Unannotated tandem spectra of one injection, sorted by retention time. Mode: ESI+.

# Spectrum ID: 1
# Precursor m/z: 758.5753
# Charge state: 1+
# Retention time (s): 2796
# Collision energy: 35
m/z 478.4935 (0.324)
m/z 496.3309 (0.223)
m/z 497.2021 (0.134)
m/z 500.7133 (0.099)
m/z 501.3773 (0.033)
m/z 502.4109 (1.000)
m/z 520.5441 (0.071)
m/z 575.2307 (0.152)
m/z 575.8925 (0.028)
m/z 577.4558 (0.056)
m/z 607.1631 (0.078)
m/z 660.4601 (0.029)
m/z 661.6461 (0.056)
m/z 737.0549 (0.126)

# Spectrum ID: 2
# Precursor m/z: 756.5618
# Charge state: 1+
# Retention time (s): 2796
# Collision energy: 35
m/z 319.0746 (0.246)
m/z 478.5295 (0.556)
m/z 496.2520 (0.503)
m/z 500.4871 (1.000)
m/z 502.5500 (0.146)
m/z 575.4964 (0.311)
m/z 576.7380 (0.123)
m/z 606.6880 (0.583)
m/z 628.3800 (0.114)
m/z 711.2761 (0.281)
m/z 712.3000 (0.136)
m/z 726.5811 (0.128)
m/z 735.1585 (0.200)
m/z 740.4973 (0.167)

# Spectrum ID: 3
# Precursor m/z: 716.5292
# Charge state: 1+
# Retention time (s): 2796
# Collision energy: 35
m/z 575.4247 (1.000)

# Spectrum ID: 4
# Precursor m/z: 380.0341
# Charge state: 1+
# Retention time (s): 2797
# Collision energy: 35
m/z 311.9591 (1.000)

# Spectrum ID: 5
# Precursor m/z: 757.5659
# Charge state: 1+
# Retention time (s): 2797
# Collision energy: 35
m/z 478.3188 (0.940)
m/z 496.3016 (0.775)
m/z 497.2580 (0.766)
m/z 500.5234 (0.634)
m/z 501.3952 (0.467)
m/z 502.4857 (0.385)
m/z 520.4420 (0.248)
m/z 575.7490 (0.417)
m/z 607.9432 (0.385)
m/z 616.3312 (0.347)
m/z 659.7195 (0.444)
m/z 712.3352 (0.401)
m/z 735.3456 (1.000)
m/z 736.1024 (0.306)

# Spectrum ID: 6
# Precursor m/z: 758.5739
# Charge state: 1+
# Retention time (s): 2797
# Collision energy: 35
m/z 432.9960 (0.084)
m/z 457.2020 (0.090)
m/z 478.3184 (0.316)
m/z 479.1897 (0.125)
m/z 496.3835 (0.863)
m/z 502.2982 (1.000)
m/z 517.8160 (0.056)
m/z 520.3218 (0.037)
m/z 575.2848 (0.138)
m/z 617.4688 (0.399)
m/z 693.0723 (0.062)
m/z 716.6208 (0.053)
m/z 736.8010 (0.125)
m/z 740.5165 (0.247)

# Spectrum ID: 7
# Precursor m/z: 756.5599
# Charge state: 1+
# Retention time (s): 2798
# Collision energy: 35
m/z 319.2839 (0.104)
m/z 458.5070 (0.128)
m/z 466.3319 (0.243)
m/z 478.1003 (0.117)
m/z 496.3621 (0.777)
m/z 500.2567 (1.000)
m/z 575.3741 (0.354)
m/z 593.0853 (0.280)
m/z 600.9088 (0.193)
m/z 606.8977 (0.194)
m/z 616.0969 (0.213)
m/z 657.3985 (0.211)
m/z 694.8922 (0.252)
m/z 735.5245 (0.168)

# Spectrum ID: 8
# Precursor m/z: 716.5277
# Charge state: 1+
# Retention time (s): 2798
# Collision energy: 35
m/z 575.4208 (1.000)

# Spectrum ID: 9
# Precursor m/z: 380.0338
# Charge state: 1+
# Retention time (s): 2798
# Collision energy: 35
m/z 311.9678 (1.000)

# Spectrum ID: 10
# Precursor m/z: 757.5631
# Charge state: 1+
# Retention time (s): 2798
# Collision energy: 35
m/z 290.9196 (0.146)
m/z 478.5342 (0.284)
m/z 479.3939 (0.818)
m/z 496.3376 (0.352)
m/z 497.4366 (0.307)
m/z 500.3482 (1.000)
m/z 501.2590 (0.396)
m/z 502.2055 (0.249)
m/z 575.4494 (0.288)
m/z 595.4097 (0.383)
m/z 607.6409 (0.280)
m/z 628.2574 (0.212)
m/z 711.2451 (0.196)
m/z 735.3643 (0.201)

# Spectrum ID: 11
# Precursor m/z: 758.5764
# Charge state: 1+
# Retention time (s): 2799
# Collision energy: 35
m/z 478.3488 (0.370)
m/z 479.7199 (0.144)
m/z 480.3730 (0.222)
m/z 496.3753 (0.925)
m/z 502.2899 (1.000)
m/z 519.1218 (0.079)
m/z 573.7004 (0.071)
m/z 575.6392 (0.442)
m/z 577.6165 (0.218)
m/z 582.5101 (0.134)

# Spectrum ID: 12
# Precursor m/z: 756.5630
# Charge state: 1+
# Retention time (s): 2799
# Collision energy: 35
m/z 317.3230 (0.088)
m/z 319.1721 (0.093)
m/z 455.1652 (0.086)
m/z 478.5405 (0.305)
m/z 496.4377 (0.415)
m/z 500.3804 (1.000)
m/z 575.8372 (0.175)
m/z 600.4271 (0.079)
m/z 606.9442 (0.312)
m/z 616.0038 (0.184)
m/z 627.8577 (0.212)
m/z 682.5594 (0.119)
m/z 711.1743 (0.089)
m/z 725.4738 (0.266)

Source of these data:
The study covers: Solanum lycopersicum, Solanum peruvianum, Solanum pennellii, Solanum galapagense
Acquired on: LTQ-FT (Thermo Fisher Scientific)
Run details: tissue: fruit; cultivar: Furikoma; organism: Solanum lycopersicum
Data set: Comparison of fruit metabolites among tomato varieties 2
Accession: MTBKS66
